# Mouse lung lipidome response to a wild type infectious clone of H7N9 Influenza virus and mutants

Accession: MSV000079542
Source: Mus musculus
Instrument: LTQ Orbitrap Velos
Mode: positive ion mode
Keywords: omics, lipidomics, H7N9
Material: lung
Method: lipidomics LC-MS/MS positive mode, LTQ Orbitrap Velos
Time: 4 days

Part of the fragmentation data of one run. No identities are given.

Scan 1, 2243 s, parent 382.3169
s 30-100% at m/z 103.033 175.027.
m 10-30% at m/z 337.186 364.189 365.296.
w 0-10% at m/z 319.073 322.186 336.392 339.230 340.293.

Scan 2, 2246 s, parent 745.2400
s 30-100% at m/z 184.044 433.428 647.554 686.056 726.902 727.684.
m 10-30% at m/z 369.126 399.293 414.342 422.311 434.235 461.273 488.598 497.229 560.578 566.143 573.458 609.356 615.549 617.309 650.531 657.563 683.663 685.201 687.340 709.868 712.026 728.706.

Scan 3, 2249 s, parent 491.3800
s 30-100% at m/z 402.983 433.315 446.439 473.406 474.452.
m 10-30% at m/z 419.389 428.240 431.315 455.312.
w 0-10% at m/z 195.141 265.223 272.011 286.217 293.193 314.289 316.864 321.197 343.375 361.340 367.268 401.165 403.837 410.276 417.197 445.397 449.907 463.456 482.699.

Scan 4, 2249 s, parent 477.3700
s 30-100% at m/z 105.127 121.102 261.182 273.335 342.078 401.743 417.855 418.274 425.523 441.330 442.139 458.476.

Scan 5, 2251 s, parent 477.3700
s 30-100% at m/z 432.366 459.473.
m 10-30% at m/z 419.049 431.384 441.373 460.513.
w 0-10% at m/z 123.092 207.147 271.109 273.076 283.150 284.256 301.187 337.364 361.172 396.342 401.287 403.416 413.737 414.397 417.204 420.120 445.468.

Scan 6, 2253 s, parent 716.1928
s 30-100% at m/z 653.126.
m 10-30% at m/z 505.058 637.251.
w 0-10% at m/z 355.189 371.125 489.214 671.223 698.347 699.580.

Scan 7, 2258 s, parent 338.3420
s 30-100% at m/z 321.330.
m 10-30% at m/z 293.114 303.368 320.109.
w 0-10% at m/z 149.077 184.139 205.241 212.203 233.201 247.230 265.230 278.131 279.222 280.079 296.151 322.117.

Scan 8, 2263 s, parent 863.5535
s 30-100% at m/z 208.001 678.621 776.624 803.622 845.606.
m 10-30% at m/z 475.264 509.246 557.375 559.344 575.429 603.524 656.991 676.597 689.698 732.564 745.550 749.824 782.225 786.618 800.595 804.643 805.591 806.544 815.693 818.806 820.570 846.618 847.714.

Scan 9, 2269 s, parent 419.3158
s 30-100% at m/z 127.038 275.053.
m 10-30% at m/z 85.088 148.940 261.128 288.992 293.106.
w 0-10% at m/z 113.138 141.160 401.411.

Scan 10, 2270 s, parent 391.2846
s 30-100% at m/z 113.058 148.959 279.067.
m 10-30% at m/z 71.104 166.927 260.921.
w 0-10% at m/z 373.250.

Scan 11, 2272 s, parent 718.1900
s 30-100% at m/z 655.070.
m 10-30% at m/z 639.109.
w 0-10% at m/z 371.187 432.079 505.031 506.041 507.217 575.599 581.245 620.677 699.635 700.577.

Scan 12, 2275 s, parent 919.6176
s 30-100% at m/z 263.175 269.298 305.088 423.398 435.257 515.403 542.292 614.719 624.204 634.203 665.319 666.213 678.876 734.279 747.785 759.658 765.605 798.708 821.597 832.631 834.786 837.298 843.540 858.903 859.761 861.390 901.524 911.783.

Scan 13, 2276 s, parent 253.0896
s 30-100% at m/z 195.042 211.013 235.166.
m 10-30% at m/z 193.153 217.251.
w 0-10% at m/z 123.134 127.134 137.136 147.157 149.174 151.129 165.141 168.990 175.126 177.210 195.791 197.198 207.146 211.915 225.161 236.069.

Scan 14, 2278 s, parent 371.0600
s 30-100% at m/z 195.036.
m 10-30% at m/z 116.968 310.997 329.008.
w 0-10% at m/z 268.950 285.010 353.044 355.070 371.055.

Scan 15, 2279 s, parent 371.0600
s 30-100% at m/z 355.089.
m 10-30% at m/z 259.131 329.006.
w 0-10% at m/z 129.030 195.018 241.176 353.135.

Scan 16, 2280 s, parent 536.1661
s 30-100% at m/z 149.045 281.051 299.062 415.037.
m 10-30% at m/z 167.055 221.084 344.976 359.029.
w 0-10% at m/z 147.066 223.064 225.043 239.095 326.966 341.018.

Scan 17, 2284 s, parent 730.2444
s 30-100% at m/z 355.096 371.076 429.190 445.088 667.130.
m 10-30% at m/z 223.024 281.078 297.103 519.222 589.627 712.175.
w 0-10% at m/z 207.003 267.001 341.056 423.396 503.311 593.213 609.513 631.712 632.658 651.188 656.521 670.634 684.545 712.796 713.697.

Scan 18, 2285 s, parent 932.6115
s 30-100% at m/z 538.428 627.826 672.639 747.555 845.677 874.616 914.637.
m 10-30% at m/z 286.999 325.192 341.709 361.363 383.368 430.204 576.276 657.566 728.398 743.718 785.713 800.652 802.864 847.562 848.326 870.676 873.809 887.726 904.978 913.558 916.156.

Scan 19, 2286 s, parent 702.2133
s 30-100% at m/z 184.041 445.087 615.548 657.518 666.921 683.702 684.764 685.555.
m 10-30% at m/z 223.110 296.059 311.276 355.180 371.186 373.132 429.124 433.134 454.407 507.173 572.452 579.385 603.952 617.164 639.408 642.215 655.638 665.898 667.557 686.398.

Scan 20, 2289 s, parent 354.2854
s 30-100% at m/z 103.011 175.038 337.222.
m 10-30% at m/z 336.338.
w 0-10% at m/z 266.923 309.116.

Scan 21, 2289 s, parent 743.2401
s 30-100% at m/z 219.174 433.233.
m 10-30% at m/z 220.177 311.258 313.273 415.226 431.216.
w 0-10% at m/z 108.041 139.815 150.085 195.003 220.097 227.126 260.163 277.857 306.110 346.177 387.721 525.684 564.711 601.539 676.717 680.073.

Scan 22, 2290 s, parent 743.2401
s 30-100% at m/z 433.297 525.393 602.650 725.490.
m 10-30% at m/z 431.365 524.264.
w 0-10% at m/z 260.217 263.125 306.179 307.157 347.354 355.052 372.230 405.139 415.271 459.329 544.106 571.559 600.644 601.618 642.642 645.614 680.732 683.130 683.827 684.838 687.455 699.530.

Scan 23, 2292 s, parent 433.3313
s 30-100% at m/z 85.095 127.049 141.028 275.050 289.017 293.121 307.122.
m 10-30% at m/z 99.099 320.884.
w 0-10% at m/z 83.112 148.923 166.966 322.877 415.360.

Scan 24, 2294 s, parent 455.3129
s 30-100% at m/z 199.098 315.139 329.231 395.299 410.427 437.336 438.377.
m 10-30% at m/z 163.038 397.374 414.231.
w 0-10% at m/z 123.061 165.211 170.986 267.100 316.126 335.246 343.238 374.205 392.378 409.444 411.682 412.786 419.652.

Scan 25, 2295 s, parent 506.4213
s 30-100% at m/z 461.301 488.533.
m 10-30% at m/z 155.066 419.210 489.402.
w 0-10% at m/z 123.070 265.302 283.114 307.130 349.220 376.262 385.068 407.443 417.720 420.326 425.172 433.455 443.319 445.753 446.523 447.745 460.267 462.122 470.310 487.878 490.114 497.726.

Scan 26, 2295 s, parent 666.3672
s 30-100% at m/z 433.154 509.184 621.310.
m 10-30% at m/z 223.052 279.114 453.123.
w 0-10% at m/z 147.117 159.080 215.143 241.063 244.998 271.206 335.177 377.091 397.058 565.250.

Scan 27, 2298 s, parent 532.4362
s 30-100% at m/z 433.317 487.257 514.437 515.393.
m 10-30% at m/z 431.309 451.320 469.320 472.257.
w 0-10% at m/z 189.188 211.124 227.190 263.163 299.210 353.275 390.364 402.321 405.719 432.024 440.062 441.115 444.399 457.339 472.969 474.538 489.345 496.514 497.541 502.544.

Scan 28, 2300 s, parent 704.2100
s 30-100% at m/z 447.260 538.958 630.384 644.459 646.547 659.621 669.362 685.964 686.689 687.789.
m 10-30% at m/z 184.138 326.185 335.243 342.351 359.235 373.901 381.208 431.153 475.473 500.394 569.196 572.468 574.368 617.432 626.692 641.725 667.778 680.193.

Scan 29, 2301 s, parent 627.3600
s 30-100% at m/z 195.048 341.354.
m 10-30% at m/z 372.255 564.667 567.417 569.403 582.542 609.128 609.762 610.556.
w 0-10% at m/z 269.331 307.223 421.367 442.744 445.256 461.402 469.458 486.512 493.716 495.266 528.593 529.290 546.478 563.594 566.712 584.734 591.689 598.522.

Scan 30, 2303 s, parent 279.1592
s 30-100% at m/z 204.994.
m 10-30% at m/z 148.986 261.255.
w 0-10% at m/z 167.055 219.024 223.176 243.248.
